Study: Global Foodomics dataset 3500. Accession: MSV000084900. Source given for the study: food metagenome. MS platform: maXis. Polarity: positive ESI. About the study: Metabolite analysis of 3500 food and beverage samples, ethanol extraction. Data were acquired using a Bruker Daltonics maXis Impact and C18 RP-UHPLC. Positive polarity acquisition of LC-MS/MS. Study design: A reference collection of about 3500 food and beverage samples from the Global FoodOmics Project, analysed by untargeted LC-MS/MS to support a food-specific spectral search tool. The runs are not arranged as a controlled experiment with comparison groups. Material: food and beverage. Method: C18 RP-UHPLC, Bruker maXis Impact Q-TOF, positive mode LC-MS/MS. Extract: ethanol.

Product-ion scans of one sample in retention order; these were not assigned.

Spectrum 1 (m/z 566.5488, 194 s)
m/z	Intensity [%]
141.1017	18
169.0965	19
171.0760	7
175.1184	22
244.0927	6
255.1076	10
256.0943	6
349.2196	9
361.2296	8
369.6638	8
369.7407	6
378.6656	6
382.2361	15
390.7498	9
391.2543	6
409.2600	8
409.7562	7
414.1858	7
418.2682	10
430.7639	27
431.2675	14
439.2764	33
439.7790	19
445.2704	7
466.2834	6
474.7942	12
475.2965	6
493.3054	9
502.3130	6
514.3160	9
514.8115	25
515.3112	14
515.8162	6
523.3221	100
523.8229	58
524.3254	20

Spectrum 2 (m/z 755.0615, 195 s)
m/z	Intensity [%]
169.0947	2
175.1195	12
361.2189	2
378.6701	2
385.1841	3
390.7477	3
414.1711	2
430.7632	3
439.2778	7
514.8097	3
523.3277	3
614.8659	2
623.3719	5
623.8921	3
673.2928	2
734.7205	5
735.3782	4
735.7179	3
740.0419	2
740.3843	3
740.7220	4
741.0569	3
743.3928	2
748.7211	4
749.0528	11
749.3903	11
749.7277	7
750.0512	5
755.0617	100

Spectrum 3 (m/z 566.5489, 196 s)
m/z	Intensity [%]
70.0666	10
141.1015	23
169.0975	21
175.1173	20
255.1076	8
256.0934	8
293.1877	6
349.2174	6
360.7361	6
361.2275	11
369.6635	6
382.2377	15
385.1808	7
390.7519	8
409.2636	8
409.7571	9
418.2677	8
422.2515	7
430.2728	6
430.7627	25
431.2674	11
439.2774	38
439.7783	21
440.2816	7
466.2845	7
474.7939	10
475.2950	6
493.3054	9
493.8078	6
502.3139	8
514.3177	7
514.8111	27
515.3127	14
523.3225	100
523.8236	59
524.3250	17

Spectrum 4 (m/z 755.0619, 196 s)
m/z	Intensity [%]
243.0855	6
377.1450	100
378.1500	18
755.0610	31

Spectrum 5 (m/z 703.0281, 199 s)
m/z	Intensity [%]
70.0664	3
74.0619	3
129.1011	5
141.1011	5
169.0966	8
175.1192	8
226.1201	3
241.0786	3
244.1303	3
256.0945	3
268.1636	4
304.1863	3
312.6986	10
342.1309	5
352.7152	5
353.2179	3
361.2267	27
361.7289	11
369.6626	4
378.6673	3
413.1689	3
414.1889	6
445.2732	19
445.7728	12
527.3383	3
545.3315	7
545.8317	5
547.3364	4
559.7412	4
560.2412	3
565.3431	3
607.3653	3
624.3916	7
673.2928	3
700.3507	3
703.0283	100

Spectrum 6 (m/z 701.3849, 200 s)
m/z	Intensity [%]
141.1011	26
169.0974	30
175.1176	33
240.1358	12
255.1080	13
304.1851	9
312.6970	38
313.2019	17
342.1283	14
352.7116	16
353.2172	11
361.2284	100
361.7278	30
369.6655	12
378.6642	17
385.1801	9
396.7428	11
414.1826	22
423.1922	9
445.2702	66
445.7722	54
446.2756	12
451.7034	10
527.3378	15
545.3315	34
545.8326	16
547.3354	14
559.7400	13
565.3473	14
607.3697	13
624.3933	29
625.4004	16
627.0031	10
673.2923	21
696.6835	9

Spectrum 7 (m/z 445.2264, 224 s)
m/z	Intensity [%]
184.0906	53
185.0978	28
186.0930	6
188.1054	8
201.1152	10
202.1220	11
216.1373	100
217.1412	18
342.1623	14
401.2357	25

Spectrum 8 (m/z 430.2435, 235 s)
m/z	Intensity [%]
102.0912	5
115.0399	7
123.1167	17
159.0662	28
216.1224	100
217.1255	12
242.1375	5
271.0570	13
430.2403	8

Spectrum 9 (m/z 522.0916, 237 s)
m/z	Intensity [%]
138.0604	5
177.0543	6
237.0275	7
255.0642	92
256.0686	15
277.0463	100
278.0506	20
295.0556	5
311.0270	5
329.0338	9
367.0511	5
371.0356	9
383.0398	5
439.0977	13
440.1015	6
455.0651	14
481.1105	63
482.1107	10
491.0872	8

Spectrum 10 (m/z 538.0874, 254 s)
m/z	Intensity [%]
271.0592	71
272.0619	13
293.0417	100
294.0427	14
327.0186	5
345.0265	10
363.0379	23
364.0403	6
455.0939	15
497.1094	7

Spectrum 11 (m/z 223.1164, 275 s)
m/z	Intensity [%]
99.0139	4
125.0174	6
126.0238	26
127.0316	14
145.0878	11
146.0588	5
146.0934	7
158.0962	5
159.0677	6
170.0746	17
173.0832	18
174.0902	100
175.0950	10
185.0986	8
187.0984	8
188.1060	24
189.1095	5
202.1216	100
203.1259	15
205.0560	11
206.0610	5
220.0782	12

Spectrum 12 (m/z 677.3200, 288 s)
m/z	Intensity [%]
85.0295	5
97.0285	8
99.0438	6
109.0290	100
127.0381	52
128.0419	6
135.1143	7
139.0399	11
141.0176	44
145.0490	22
149.1308	10
159.0275	8
163.0586	24
169.0491	37
177.0396	5
187.0598	70
188.0615	8
189.1606	9
193.1542	5
201.1642	13
203.1794	15
215.1792	9
217.1971	8
219.1751	9
247.0806	20
263.2015	9
381.3117	11
403.3309	7
409.3461	6
421.3428	33
422.3475	15
439.3545	57
440.3628	19
457.3681	52
458.3717	20
615.3923	5
